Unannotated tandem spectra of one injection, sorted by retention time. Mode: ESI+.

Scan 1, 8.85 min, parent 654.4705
(107.0495,16.4)
(133.0654,28.0)
(135.0810,11.1)
(145.0662,12.8)
(147.0812,30.7)
(163.0753,37.1)
(165.0892,10.9)
(177.1631,8.5)
(181.0849,17.8)
(189.0864,8.7)
(207.1053,9.9)
(223.1352,9.5)
(239.1050,19.7)
(247.2425,16.7)
(265.2521,15.5)
(282.2803,100.0)
(313.1459,10.3)
(331.1442,25.1)
(331.1768,7.7)
(373.1661,10.2)
(373.1874,18.4)
(601.4506,20.8)

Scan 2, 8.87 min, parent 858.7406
(83.0864,2.6)
(95.0869,2.3)
(97.1020,4.6)
(109.1009,1.8)
(111.1175,4.4)
(123.1176,2.2)
(125.1317,2.5)
(137.1328,2.4)
(139.1463,1.5)
(151.1490,2.5)
(153.1641,2.0)
(167.1788,2.5)
(195.2108,1.6)
(249.2544,1.4)
(361.3819,13.7)
(364.3611,1.5)
(379.3926,75.7)
(397.4042,19.1)
(415.4142,100.0)
(416.4174,1.6)
(577.4114,2.1)
(577.4675,25.6)

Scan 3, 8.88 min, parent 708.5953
(69.0722,3.3)
(107.0873,3.9)
(109.1050,2.2)
(125.1359,4.5)
(137.0597,2.5)
(179.1814,2.9)
(282.2843,11.7)
(285.1913,8.6)
(327.2684,3.9)
(365.2767,6.2)
(381.2780,8.4)
(391.3035,5.3)
(391.3542,13.8)
(409.2636,2.2)
(409.3113,100.0)
(409.3641,8.7)
(420.2476,5.0)
(420.2676,3.3)
(426.3134,2.2)
(427.2048,3.3)
(427.3252,91.9)
(708.6016,38.5)

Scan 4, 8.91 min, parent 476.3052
(116.9654,31.9)
(134.9769,2.8)
(152.9898,4.0)
(155.1075,4.0)
(194.1169,6.7)
(195.0373,100.0)
(195.1260,24.6)
(257.1892,7.7)
(313.2658,11.3)
(381.3099,6.2)

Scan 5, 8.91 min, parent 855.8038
(97.1041,2.5)
(114.0951,2.7)
(135.1150,2.2)
(177.1602,4.2)
(195.1747,4.0)
(247.2408,29.2)
(265.2419,5.7)
(265.2542,24.4)
(282.2810,75.7)
(293.2636,13.0)
(293.7648,5.4)
(433.8976,35.5)
(433.9203,2.6)
(434.4037,5.3)
(442.8996,15.9)
(574.5334,100.0)
(574.5666,2.3)
(574.5775,3.0)
(575.0332,60.4)
(575.0595,1.5)
(802.5862,1.8)

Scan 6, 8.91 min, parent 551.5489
(81.0701,3.3)
(95.0875,2.0)
(100.0739,3.6)
(109.0995,3.3)
(114.0938,3.6)
(121.1023,2.9)
(123.1197,2.6)
(133.0667,4.7)
(135.1191,2.0)
(142.1236,1.7)
(145.0626,1.4)
(163.0780,2.2)
(163.1463,1.8)
(205.1991,1.7)
(212.2038,1.7)
(247.2344,1.4)
(247.2458,6.4)
(265.2515,3.1)
(270.2773,100.0)
(271.2821,2.4)
(282.2808,31.2)
(325.1375,1.6)

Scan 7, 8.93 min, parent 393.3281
(69.0720,25.9)
(83.0856,7.4)
(109.1034,12.5)
(195.1132,10.0)
(197.1301,12.2)
(207.1160,11.2)
(209.1347,21.6)
(211.1532,10.0)
(213.1252,14.0)
(215.1403,10.5)
(221.1328,11.6)
(223.1481,20.6)
(227.1450,16.7)
(235.1473,19.7)
(239.1514,14.3)
(241.1607,17.7)
(249.1655,39.7)
(250.1714,9.5)
(251.1783,7.6)
(267.1720,25.4)
(305.2253,13.6)
(375.3056,100.0)

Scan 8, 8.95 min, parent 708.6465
(109.1009,5.4)
(119.0898,3.7)
(135.1164,2.0)
(247.2417,8.1)
(282.2773,31.6)
(283.2752,2.9)
(285.1742,11.5)
(391.3012,6.8)
(391.3466,6.7)
(391.3618,32.1)
(409.3188,36.3)
(409.3584,100.0)
(427.3243,95.1)
(427.3514,87.9)
(427.3716,40.5)
(690.5814,9.0)
(690.6761,13.5)

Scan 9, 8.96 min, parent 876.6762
(181.1582,42.0)
(233.1879,16.2)
(251.2030,72.8)
(269.2105,55.8)
(282.2810,100.0)
(283.2844,42.9)
(287.2230,38.4)
(357.0701,10.7)
(537.4191,98.5)
(555.4243,11.7)
(577.4196,42.6)
(595.3275,15.6)
(595.4355,69.1)
(805.6271,34.2)
(823.5571,28.5)
(823.6447,50.8)
(841.6239,55.5)
(841.6862,37.0)
(858.5430,16.6)
(859.6172,12.5)
(859.6492,29.1)
(859.6805,33.3)

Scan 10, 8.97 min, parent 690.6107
(69.0711,2.2)
(109.1011,4.8)
(119.0860,2.1)
(131.0815,1.1)
(133.0646,3.0)
(147.1206,2.4)
(250.1772,4.1)
(356.2942,16.6)
(373.3203,3.8)
(391.2997,18.7)
(391.3170,5.2)
(391.3445,3.9)
(409.1966,31.7)
(409.2259,2.6)
(409.3100,100.0)
(409.3427,4.0)
(628.3955,3.3)
(637.5693,24.7)
(655.5710,3.3)
(672.5301,5.1)
(673.5718,11.9)
(673.6085,5.1)

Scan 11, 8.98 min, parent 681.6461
(83.0871,1.5)
(100.1102,2.6)
(107.0800,1.7)
(237.1167,1.7)
(340.2212,2.1)
(364.2855,1.1)
(364.3380,1.6)
(364.3637,14.4)
(381.3795,25.4)
(381.4117,2.4)
(400.3224,1.7)
(645.6196,100.0)
(663.6306,20.3)
(663.6715,9.3)
(681.6371,50.5)

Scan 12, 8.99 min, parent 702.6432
(105.0700,2.3)
(117.0699,1.8)
(132.0894,2.5)
(282.2714,2.2)
(350.3069,2.0)
(355.3015,2.2)
(356.3149,2.0)
(368.3011,2.8)
(384.3260,29.5)
(385.3305,34.7)
(386.3375,10.9)
(401.3511,26.4)
(402.3581,18.5)
(403.3644,6.3)
(421.3026,2.7)
(421.3240,6.9)
(666.5583,2.0)
(666.6002,100.0)
(667.6108,33.6)
(684.5891,9.2)
(684.6183,5.8)
(685.6215,6.5)

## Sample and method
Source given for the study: unidentified soil organisms
Acquired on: TripleTOF 5600
Study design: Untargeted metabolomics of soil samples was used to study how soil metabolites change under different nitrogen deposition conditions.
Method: positive mode, TripleTOF 5600
Material: soil
Study: Nitrogen deposition soil samples
